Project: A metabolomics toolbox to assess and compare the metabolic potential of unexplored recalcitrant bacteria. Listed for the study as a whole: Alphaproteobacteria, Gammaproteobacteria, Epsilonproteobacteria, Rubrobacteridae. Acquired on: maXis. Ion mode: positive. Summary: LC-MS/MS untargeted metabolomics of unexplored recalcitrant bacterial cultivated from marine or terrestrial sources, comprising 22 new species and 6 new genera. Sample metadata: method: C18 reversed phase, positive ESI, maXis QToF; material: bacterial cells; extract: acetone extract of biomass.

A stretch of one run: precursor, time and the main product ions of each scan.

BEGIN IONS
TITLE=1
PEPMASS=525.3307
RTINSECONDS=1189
89.060 5
283.262 34
284.266 9
459.291 5
523.319 14
525.331 999
END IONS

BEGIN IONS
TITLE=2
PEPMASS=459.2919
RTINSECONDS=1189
89.060 10
133.086 9
283.263 31
284.266 9
457.350 9
459.291 999
END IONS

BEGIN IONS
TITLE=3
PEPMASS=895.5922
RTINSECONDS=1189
639.354 11
895.593 999
END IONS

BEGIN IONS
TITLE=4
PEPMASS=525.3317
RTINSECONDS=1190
89.060 5
133.086 7
283.263 54
284.267 12
523.320 6
525.331 999
END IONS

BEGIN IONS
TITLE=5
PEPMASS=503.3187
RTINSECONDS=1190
89.059 8
283.263 40
284.265 11
503.318 999
END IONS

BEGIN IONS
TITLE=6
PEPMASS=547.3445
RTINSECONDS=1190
89.059 8
133.085 6
283.262 44
284.267 11
481.304 9
481.805 5
545.331 6
547.344 999
END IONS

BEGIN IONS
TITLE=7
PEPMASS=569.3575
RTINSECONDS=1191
90.976 10
133.086 8
226.951 32
283.263 35
284.266 17
503.316 12
569.357 999
END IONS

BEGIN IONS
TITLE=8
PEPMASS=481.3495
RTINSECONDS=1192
481.305 167
481.349 999
481.807 76
END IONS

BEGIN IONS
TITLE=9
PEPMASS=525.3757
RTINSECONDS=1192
283.263 9
525.375 999
END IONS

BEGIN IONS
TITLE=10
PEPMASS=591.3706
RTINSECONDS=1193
283.263 28
309.278 100
310.281 23
589.425 17
591.371 999
END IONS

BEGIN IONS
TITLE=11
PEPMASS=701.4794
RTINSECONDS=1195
701.479 999
701.844 11
END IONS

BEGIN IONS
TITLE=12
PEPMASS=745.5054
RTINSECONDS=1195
463.251 7
535.270 5
745.506 999
END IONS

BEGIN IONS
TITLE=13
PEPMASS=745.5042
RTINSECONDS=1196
463.250 9
535.271 8
745.506 999
END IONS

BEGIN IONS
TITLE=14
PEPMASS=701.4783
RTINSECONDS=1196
419.225 6
491.245 5
701.480 999
END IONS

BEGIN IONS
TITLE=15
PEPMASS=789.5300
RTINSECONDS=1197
507.276 11
579.297 8
789.532 999
END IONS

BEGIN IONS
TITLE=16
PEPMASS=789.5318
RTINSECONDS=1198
507.275 15
579.296 9
593.310 5
789.531 999
END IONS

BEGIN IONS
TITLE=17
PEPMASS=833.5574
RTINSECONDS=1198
551.303 17
623.324 11
833.558 999
END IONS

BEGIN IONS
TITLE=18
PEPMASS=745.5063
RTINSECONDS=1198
463.251 8
535.271 6
745.505 999
END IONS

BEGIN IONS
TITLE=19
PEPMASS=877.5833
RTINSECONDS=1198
595.328 17
596.331 5
667.349 10
681.366 5
877.583 999
END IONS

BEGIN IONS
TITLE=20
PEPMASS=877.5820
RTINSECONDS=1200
595.329 17
667.350 9
877.584 999
END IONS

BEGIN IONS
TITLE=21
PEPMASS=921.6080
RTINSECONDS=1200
639.355 20
640.359 6
711.376 10
725.390 6
921.610 999
END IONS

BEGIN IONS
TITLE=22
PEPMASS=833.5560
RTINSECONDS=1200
551.302 10
623.324 7
833.558 999
END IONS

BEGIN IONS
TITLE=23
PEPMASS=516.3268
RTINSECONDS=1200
89.060 13
133.086 11
177.112 6
309.279 66
310.282 16
516.327 999
END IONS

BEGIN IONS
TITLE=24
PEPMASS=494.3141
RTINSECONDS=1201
89.060 16
133.086 14
177.112 5
309.278 66
310.282 15
494.312 999
END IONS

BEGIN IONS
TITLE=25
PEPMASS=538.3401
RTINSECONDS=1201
89.059 9
133.086 7
309.278 61
310.281 14
538.339 999
END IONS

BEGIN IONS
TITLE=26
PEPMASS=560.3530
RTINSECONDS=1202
89.060 7
133.086 9
309.279 55
310.282 13
494.313 6
560.352 999
END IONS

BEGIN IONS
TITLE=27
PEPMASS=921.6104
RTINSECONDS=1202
639.355 15
711.375 7
921.610 999
END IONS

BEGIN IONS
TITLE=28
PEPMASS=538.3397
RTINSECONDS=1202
89.060 11
133.086 9
309.279 65
310.283 18
538.339 999
END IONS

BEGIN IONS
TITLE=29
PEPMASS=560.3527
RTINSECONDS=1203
89.059 9
133.086 6
309.278 55
310.282 12
560.352 999
END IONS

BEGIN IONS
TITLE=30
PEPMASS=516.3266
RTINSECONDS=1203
89.059 9
133.086 9
309.278 52
310.282 14
516.326 999
END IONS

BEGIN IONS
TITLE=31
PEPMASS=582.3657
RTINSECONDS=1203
89.060 8
133.086 8
309.279 51
310.282 14
516.326 7
582.365 999
END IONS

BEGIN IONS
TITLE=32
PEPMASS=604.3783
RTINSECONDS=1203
89.060 7
133.086 9
309.279 50
310.282 12
538.340 13
538.843 9
604.379 999
END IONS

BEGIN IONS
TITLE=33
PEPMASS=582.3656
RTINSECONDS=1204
89.060 10
133.086 8
177.112 5
309.279 50
310.282 15
516.327 6
582.365 999
END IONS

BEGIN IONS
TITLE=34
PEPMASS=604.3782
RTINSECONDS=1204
89.059 8
133.085 8
309.278 53
310.282 10
538.338 10
538.841 6
604.378 999
END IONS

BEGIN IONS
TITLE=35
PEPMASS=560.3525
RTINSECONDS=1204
89.059 5
133.086 10
309.279 48
310.282 13
560.353 999
END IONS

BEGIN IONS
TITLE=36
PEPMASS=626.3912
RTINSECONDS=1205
89.060 8
133.086 5
309.279 40
310.283 10
560.352 16
560.853 9
626.391 999
END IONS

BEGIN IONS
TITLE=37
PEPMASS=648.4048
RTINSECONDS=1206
89.060 7
177.112 5
309.279 33
310.282 10
582.366 23
582.868 13
583.368 7
648.405 999
END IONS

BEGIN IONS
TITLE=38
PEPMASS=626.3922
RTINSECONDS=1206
89.059 10
133.086 7
309.279 38
310.282 7
560.351 17
560.853 7
626.391 999
END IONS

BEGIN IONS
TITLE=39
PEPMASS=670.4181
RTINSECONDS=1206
309.278 28
310.281 12
604.377 34
604.878 19
670.417 999
END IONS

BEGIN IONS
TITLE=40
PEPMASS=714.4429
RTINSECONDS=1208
195.003 26
269.154 76
434.163 48
452.173 38
577.515 57
648.404 72
648.905 45
714.443 999
END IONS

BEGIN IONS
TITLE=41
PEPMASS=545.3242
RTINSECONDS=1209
544.339 19
545.323 999
545.400 30
END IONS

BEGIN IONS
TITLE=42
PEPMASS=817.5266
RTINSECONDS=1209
182.057 101
198.974 90
240.099 84
577.518 81
578.523 37
817.525 999
END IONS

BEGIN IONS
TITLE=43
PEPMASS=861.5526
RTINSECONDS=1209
806.563 88
861.552 999
END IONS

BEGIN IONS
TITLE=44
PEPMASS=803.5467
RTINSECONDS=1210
226.951 30
738.403 25
803.547 999
END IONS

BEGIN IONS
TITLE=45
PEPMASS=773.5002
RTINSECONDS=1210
90.976 22
195.003 68
226.951 63
603.533 69
604.536 30
717.612 24
773.500 999
END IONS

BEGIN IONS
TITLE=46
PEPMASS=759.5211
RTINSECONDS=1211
758.470 67
758.970 63
759.521 999
END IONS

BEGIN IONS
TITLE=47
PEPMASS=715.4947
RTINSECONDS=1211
195.003 26
269.155 39
434.163 36
452.173 37
577.517 65
715.495 999
END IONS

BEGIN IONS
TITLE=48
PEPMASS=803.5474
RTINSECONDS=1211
577.517 21
803.548 999
END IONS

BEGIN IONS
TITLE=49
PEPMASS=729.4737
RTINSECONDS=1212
728.497 20
729.474 999
END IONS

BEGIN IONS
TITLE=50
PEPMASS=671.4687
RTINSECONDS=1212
265.961 23
669.410 84
669.911 63
671.470 999
END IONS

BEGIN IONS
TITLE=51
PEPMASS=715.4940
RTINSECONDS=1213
195.003 27
269.154 32
577.519 73
715.495 999
END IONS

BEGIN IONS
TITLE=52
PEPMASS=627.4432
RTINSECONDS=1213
226.951 29
625.382 475
625.885 381
627.442 999
END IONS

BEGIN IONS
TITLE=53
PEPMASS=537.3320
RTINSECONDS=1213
87.044 13
265.963 21
309.279 31
310.281 13
537.331 999
END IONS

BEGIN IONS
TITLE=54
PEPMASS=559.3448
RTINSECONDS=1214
87.044 17
309.277 37
557.344 9
559.344 999
END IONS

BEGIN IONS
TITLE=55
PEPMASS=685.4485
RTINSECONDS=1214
685.448 999
END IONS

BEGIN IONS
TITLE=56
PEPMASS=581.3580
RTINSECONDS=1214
87.044 20
309.279 38
310.281 9
515.317 15
545.349 11
579.360 70
581.358 999
END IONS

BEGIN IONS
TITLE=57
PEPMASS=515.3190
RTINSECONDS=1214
87.043 8
309.279 27
310.281 8
515.317 999
END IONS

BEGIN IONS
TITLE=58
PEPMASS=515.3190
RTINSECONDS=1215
87.044 11
242.925 6
309.279 20
310.282 7
515.318 999
END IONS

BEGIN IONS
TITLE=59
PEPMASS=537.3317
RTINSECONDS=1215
87.044 9
265.962 10
309.279 23
535.334 9
537.331 999
END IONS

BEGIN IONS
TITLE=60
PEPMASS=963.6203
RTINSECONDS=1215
681.364 10
753.385 6
963.620 999
END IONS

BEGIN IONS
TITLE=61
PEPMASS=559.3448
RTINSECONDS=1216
87.044 18
309.279 37
310.283 9
493.306 10
557.346 64
559.344 999
END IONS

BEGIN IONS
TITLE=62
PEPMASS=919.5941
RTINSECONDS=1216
637.341 6
709.359 6
919.595 999
END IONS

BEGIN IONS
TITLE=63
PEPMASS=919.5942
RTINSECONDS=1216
637.337 5
919.595 999
END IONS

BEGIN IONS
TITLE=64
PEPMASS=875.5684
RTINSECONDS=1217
593.314 7
875.568 999
END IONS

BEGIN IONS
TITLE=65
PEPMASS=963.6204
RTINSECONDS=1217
681.366 12
960.626 7
961.636 23
963.621 999
END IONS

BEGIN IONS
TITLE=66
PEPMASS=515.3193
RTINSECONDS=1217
309.278 22
515.319 999
END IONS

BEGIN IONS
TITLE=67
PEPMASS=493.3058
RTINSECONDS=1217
309.280 25
493.305 999
END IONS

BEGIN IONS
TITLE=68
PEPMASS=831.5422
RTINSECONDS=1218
549.287 5
831.541 999
END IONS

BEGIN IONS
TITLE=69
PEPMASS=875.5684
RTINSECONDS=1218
593.312 6
875.568 999
END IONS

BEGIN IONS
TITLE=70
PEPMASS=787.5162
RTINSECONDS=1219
561.488 6
731.628 9
787.516 999
END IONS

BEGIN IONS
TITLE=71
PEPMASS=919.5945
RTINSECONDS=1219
709.360 10
916.605 9
917.608 54
919.595 999
END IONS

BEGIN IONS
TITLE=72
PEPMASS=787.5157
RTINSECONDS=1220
561.486 5
787.516 999
END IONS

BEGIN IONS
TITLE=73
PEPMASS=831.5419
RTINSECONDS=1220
621.309 7
829.564 8
831.542 999
END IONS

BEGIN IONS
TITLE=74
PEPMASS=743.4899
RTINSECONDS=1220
195.002 8
265.961 7
603.535 34
604.538 13
743.491 999
END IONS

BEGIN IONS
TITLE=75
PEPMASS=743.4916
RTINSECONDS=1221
195.003 7
226.952 6
265.963 8
603.535 24
604.536 12
743.491 999
END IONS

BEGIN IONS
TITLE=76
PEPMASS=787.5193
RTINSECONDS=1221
226.951 8
561.486 11
731.631 8
785.536 11
787.517 999
END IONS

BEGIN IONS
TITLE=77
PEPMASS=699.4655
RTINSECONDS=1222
90.977 13
226.951 33
362.927 9
699.464 999
END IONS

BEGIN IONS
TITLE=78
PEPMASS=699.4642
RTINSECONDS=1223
90.976 13
226.951 45
362.927 11
699.464 999
END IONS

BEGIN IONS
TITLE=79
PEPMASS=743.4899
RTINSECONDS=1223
195.004 14
226.952 16
265.962 20
603.534 65
604.537 26
741.510 12
743.490 999
END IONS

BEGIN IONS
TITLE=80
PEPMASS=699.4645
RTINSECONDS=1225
90.977 31
226.951 67
699.464 999
END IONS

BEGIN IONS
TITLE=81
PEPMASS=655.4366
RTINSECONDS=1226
653.416 37
655.437 999
END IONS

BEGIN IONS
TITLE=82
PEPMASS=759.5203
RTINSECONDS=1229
226.951 19
759.521 999
END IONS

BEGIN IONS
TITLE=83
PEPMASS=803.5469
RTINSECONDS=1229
226.951 37
577.518 27
803.547 999
END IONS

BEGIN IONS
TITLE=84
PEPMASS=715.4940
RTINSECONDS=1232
195.003 13
226.951 12
577.518 18
715.493 999
END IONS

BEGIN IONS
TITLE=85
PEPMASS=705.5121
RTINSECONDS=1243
70.065 139
115.086 128
226.951 151
405.348 86
423.357 59
705.511 999
END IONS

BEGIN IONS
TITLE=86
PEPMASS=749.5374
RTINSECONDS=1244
70.065 145
115.087 103
116.070 37
405.348 40
729.576 146
730.578 66
747.587 81
749.536 999
END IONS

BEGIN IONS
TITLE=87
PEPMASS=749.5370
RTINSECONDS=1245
70.065 150
115.087 97
116.071 62
405.346 74
423.359 41
729.575 116
730.581 80
747.585 107
749.537 999
END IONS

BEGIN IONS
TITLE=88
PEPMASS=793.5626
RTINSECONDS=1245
195.003 153
226.951 39
603.534 37
793.564 999
END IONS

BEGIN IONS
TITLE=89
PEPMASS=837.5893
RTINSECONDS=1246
90.977 114
226.952 95
362.926 89
430.915 64
780.551 38
837.590 999
END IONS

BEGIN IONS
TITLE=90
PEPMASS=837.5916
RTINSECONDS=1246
90.977 58
158.965 33
226.951 110
294.938 25
362.927 45
430.914 57
780.549 30
837.590 999
END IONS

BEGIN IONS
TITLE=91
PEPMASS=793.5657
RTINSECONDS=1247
195.003 234
793.563 999
END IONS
